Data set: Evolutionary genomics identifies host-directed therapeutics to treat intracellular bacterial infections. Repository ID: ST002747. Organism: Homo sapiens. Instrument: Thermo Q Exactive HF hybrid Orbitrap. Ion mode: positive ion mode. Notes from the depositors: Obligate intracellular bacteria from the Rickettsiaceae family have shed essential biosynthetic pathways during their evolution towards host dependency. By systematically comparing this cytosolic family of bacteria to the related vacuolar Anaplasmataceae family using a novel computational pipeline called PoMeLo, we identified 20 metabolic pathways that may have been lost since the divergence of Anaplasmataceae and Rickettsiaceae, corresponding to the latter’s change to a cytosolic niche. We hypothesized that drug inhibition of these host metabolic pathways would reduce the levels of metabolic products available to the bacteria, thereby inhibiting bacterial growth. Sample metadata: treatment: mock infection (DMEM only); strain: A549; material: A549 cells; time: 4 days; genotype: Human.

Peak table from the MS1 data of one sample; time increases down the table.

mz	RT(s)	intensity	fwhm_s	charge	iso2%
243.0263	572	2.4e6	7	-	-
302.8349	572	1.9e6	2	3	-
262.1033	572	1.1e6	5	-	-
260.0529	572	9.8e5	3	-	-
109.0285	572	5.4e5	3	-	-
453.7488	572	3.6e5	3	2	-
488.2826	572	3.5e5	3	-	-
571.8379	572	2.8e5	3	2	-
528.6000	572	2.6e5	3	-	-
816.8139	572	2.6e5	3	-	-
61.0398	573	9.8e5	16	-	-
390.1934	573	4.8e5	2	-	-
184.0297	573	5.5e5	2	-	-
677.8878	573	4.7e5	3	2	-
285.1975	573	4.7e5	3	-	-
248.0877	573	2.7e5	5	-	-
332.1929	573	2.5e5	3	-	-
303.1461	573	2.5e5	2	-	-
184.0635	574	1.9e6	21	-	-
274.0685	574	1.3e6	3	1	-
236.1496	574	4.8e5	3	-	-
802.1823	574	2.8e5	3	-	-
332.6978	574	2.7e5	3	-	-
247.1037	574	2.7e5	3	-	-
213.6266	574	2.6e5	3	-	-
535.0819	574	2.5e5	3	-	-
817.0139	574	2.5e5	4	-	-
458.1186	574	1.5e6	3	1	-
112.9998	574	1.5e6	3	-	-
246.1811	574	1.4e6	3	1	-
549.0980	574	1.1e6	3	-	-
297.0345	574	9.7e5	3	-	-
184.1195	574	7.3e5	5	-	-
184.0884	574	5.4e5	8	-	-
541.2979	574	5.3e5	3	-	-
355.9047	574	4.5e5	5	-	-
68.7619	574	3.8e5	3	-	-
437.9165	574	2.9e5	3	3	-
325.1603	574	2.8e5	3	-	-
429.2083	574	2.5e5	2	-	-
138.1364	574	2.2e6	3	-	-
421.1579	574	1.9e6	3	1	-
367.1392	574	1.8e6	17	1	-
129.1022	574	1.2e6	3	-	-
281.1502	574	1.2e6	3	-	-
92.1310	574	8.0e5	3	-	-
250.0934	574	7.4e5	2	-	-
330.1789	574	6.8e5	3	-	-
148.1099	574	6.6e5	3	-	-
428.1764	574	5.6e5	3	-	-
407.1423	574	5.0e5	3	-	-
268.1026	574	5.0e5	3	-	-
169.0948	574	4.6e5	3	-	-
298.0968	574	4.6e5	3	-	-
375.2237	574	4.5e5	3	-	-
154.1567	574	3.9e5	3	-	-
286.1816	574	3.5e5	3	-	-
491.3011	574	3.1e5	3	-	-
165.1003	574	2.8e5	3	-	-
88.7871	574	2.8e5	2	-	-
68.7631	574	2.5e5	3	-	-
324.0590	575	2.7e6	5	1	-
184.0828	575	2.1e6	24	-	-
201.1109	575	8.7e5	3	-	-
112.0505	575	3.1e5	5	-	-
184.0974	575	3.1e5	5	-	-
336.1400	575	8.0e5	2	-	-
317.1931	575	6.0e5	3	-	-
216.6319	575	5.3e5	3	-	-
645.5671	575	4.9e5	4	2	-
301.1868	575	4.8e5	4	-	-
360.2241	575	3.1e5	3	-	-
184.0507	575	2.8e5	5	-	-
401.2142	575	2.7e5	5	-	-
756.2576	575	2.7e5	3	-	-
641.3196	575	2.5e5	2	-	-
183.3735	575	2.4e5	11	-	-
184.0268	576	6.9e5	11	-	-
645.8174	576	4.7e5	4	-	-
235.0923	576	4.0e5	3	-	-
77.0389	576	3.6e5	4	-	-
742.0503	576	2.7e5	4	-	-
504.2946	576	7.5e5	3	3	-
286.1578	576	7.1e5	3	2	-
517.0562	576	5.4e5	3	-	-
222.6556	576	5.2e5	3	-	-
356.5487	576	4.3e5	3	3	-
333.1403	576	2.6e5	2	-	-
249.0716	577	2.6e6	3	1	-
534.3195	577	1.3e6	3	2	-
603.3488	577	8.2e5	3	3	-
516.8556	577	8.1e5	3	-	-
516.6553	577	7.9e5	4	-	-
318.2023	577	6.9e5	3	-	-
385.7168	577	5.2e5	3	2	-
517.2564	577	2.6e5	3	-	-
292.1137	577	1.1e6	2	-	-
206.0552	577	9.9e5	13	-	-
285.6895	577	9.1e5	3	2	-
467.2543	577	8.2e5	2	2	-
317.2182	577	6.9e5	2	-	-
262.1035	577	6.1e5	2	-	-
366.0963	577	6.1e5	2	-	-
516.4546	577	5.0e5	4	-	-
645.3162	577	4.3e5	3	-	-
397.2610	577	3.8e5	2	-	-
187.0001	577	3.5e5	7	-	-
696.4190	577	2.9e5	3	3	-
251.6345	577	2.9e5	3	-	-
152.0567	577	2.8e5	4	-	-
133.0971	577	1.7e6	4	-	-
116.0706	577	1.7e6	5	1	-
664.3398	577	1.2e6	3	2	-
443.2288	577	8.8e5	2	3	-
285.1192	577	8.3e5	4	-	-
140.1410	577	7.0e5	3	-	-
552.3378	577	5.7e5	4	-	-
264.1446	577	3.8e5	3	-	-
115.0866	577	3.6e5	3	-	-
123.1145	577	2.8e5	3	-	-
214.1456	577	2.6e5	15	-	-
666.1319	578	2.0e6	3	1	9
437.1334	578	1.9e6	3	1	-
95.0491	578	9.9e5	60	-	-
214.0800	578	8.6e5	14	-	-
77.0390	578	5.1e5	5	-	-
214.0738	578	3.1e5	3	-	-
214.0703	578	3.1e5	4	-	-
756.3737	578	1.7e6	3	2	-
208.6162	578	5.2e5	3	-	-
805.3616	578	3.6e5	3	-	-
260.0529	579	2.6e6	3	1	-
214.0328	579	3.3e5	4	-	-
428.5727	579	1.4e6	4	3	-
504.2669	579	8.4e5	4	2	-
414.5389	579	6.1e5	5	3	-
184.0579	579	6.0e5	3	-	-
184.0912	579	4.1e5	4	-	-
200.6188	579	3.7e5	4	-	-
642.8566	579	3.3e5	3	-	-
221.0767	579	3.2e5	5	-	-
502.9546	579	3.2e5	2	-	-
682.8435	579	2.7e5	2	2	-
520.0825	579	2.6e5	3	-	-
480.6157	579	2.6e5	4	3	-
225.0157	580	1.8e6	3	-	-
97.0284	580	1.1e6	3	-	-
124.9998	580	1.0e6	22	-	-
257.1242	580	7.8e5	2	-	-
781.0959	580	7.4e5	3	1	-
140.0107	580	7.3e5	3	-	-
145.0495	580	6.5e5	9	-	-
543.0484	580	6.0e5	4	-	-
85.0284	580	5.7e5	3	-	-
387.1983	580	5.0e5	2	-	-
404.1929	580	4.9e5	3	-	-
423.0895	580	4.1e5	3	-	-
127.0389	580	3.8e5	3	-	-
196.9612	580	3.7e5	3	-	-
574.1630	580	3.4e5	3	-	-
547.2852	580	3.1e5	3	-	-
839.5528	580	2.9e5	3	-	-
669.3455	580	2.8e5	2	-	-
65.2581	580	2.5e5	3	-	-
283.0188	580	2.0e6	5	1	-
359.0139	580	6.2e5	3	-	-
184.1174	580	5.6e5	5	-	-
279.7019	580	4.8e5	3	-	-
779.8984	580	4.8e5	2	2	-
734.6122	580	3.7e5	2	-	-
208.6526	580	3.5e5	4	-	-
715.8437	580	3.4e5	4	-	-
839.4121	580	2.5e5	5	-	-
642.3551	580	6.2e5	3	-	-
216.1236	580	6.0e5	4	-	-
464.1919	580	5.9e5	3	-	-
204.1342	580	5.9e5	3	-	-
404.4434	580	5.7e5	3	-	-
431.2399	580	4.8e5	4	-	-
777.4341	580	4.4e5	3	-	-
414.1604	580	4.3e5	2	-	-
666.5153	580	4.2e5	3	-	-
715.5937	580	3.7e5	3	2	-
734.7376	580	3.6e5	2	-	-
453.7488	580	3.5e5	2	-	-
245.1425	580	2.8e5	1	-	-
320.1086	581	7.5e5	3	-	-
284.1350	581	7.0e5	3	-	-
666.6597	581	4.0e5	3	-	-
632.7304	581	3.4e5	3	-	-
635.5328	581	3.0e5	2	-	-
232.5996	581	2.9e5	3	-	-
666.3732	581	2.9e5	3	-	-
845.7653	581	2.5e5	4	3	-
222.6556	581	6.3e5	4	-	-
219.1339	581	3.9e5	3	-	-
478.1796	581	3.5e5	4	-	-
473.2466	581	2.7e5	2	-	-
257.1789	581	2.6e5	5	-	-
484.7545	582	1.7e6	3	2	-
